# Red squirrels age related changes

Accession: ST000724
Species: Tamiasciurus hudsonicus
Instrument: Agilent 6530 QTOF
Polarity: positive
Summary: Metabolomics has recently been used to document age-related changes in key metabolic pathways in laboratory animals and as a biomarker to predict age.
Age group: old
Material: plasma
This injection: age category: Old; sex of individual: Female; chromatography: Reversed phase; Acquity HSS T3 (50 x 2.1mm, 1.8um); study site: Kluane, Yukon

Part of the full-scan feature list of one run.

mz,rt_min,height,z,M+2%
477.769,17.50,3.5e3,-,-
629.031,17.50,3.1e3,3,-
630.682,17.50,2.9e3,3,-
476.281,17.50,2.8e3,2,-
476.530,17.50,2.6e3,-,-
608.697,17.51,2.6e3,3,-
550.315,17.52,3.8e3,1,-
326.045,17.54,2.7e3,1,-
158.055,17.55,1.3e4,2,-
149.060,17.55,9.3e3,1,-
279.055,17.55,5.5e3,1,-
234.590,17.55,5.1e3,-,-
217.085,17.55,5.0e3,1,-
137.542,17.55,2.9e3,-,-
193.123,17.56,2.7e3,-,-
186.985,17.57,3.3e3,-,-
140.993,17.58,2.7e3,-,-
277.180,17.59,4.3e3,1,-
249.153,17.59,2.9e3,-,-
488.779,17.60,4.0e3,2,-
290.269,17.60,5.5e3,1,-
487.284,17.60,3.2e3,-,-
489.767,17.60,2.8e3,2,-
490.016,17.60,2.8e3,2,-
488.526,17.61,3.6e3,2,-
274.275,17.61,3.5e3,-,-
487.289,17.62,3.1e3,2,-
405.225,17.63,3.3e3,-,-
409.164,17.67,3.0e3,1,-
255.160,17.67,2.6e3,-,-
499.783,17.70,2.6e3,2,-
499.532,17.70,3.2e3,2,-
143.961,17.71,8.8e3,-,-
172.170,17.72,9.2e3,1,-
143.032,17.72,2.6e3,-,-
550.315,17.72,2.6e3,1,-
167.013,17.74,6.9e3,-,-
96.962,17.74,3.8e3,-,-
249.182,17.75,5.9e3,1,-
541.227,17.76,3.0e3,1,-
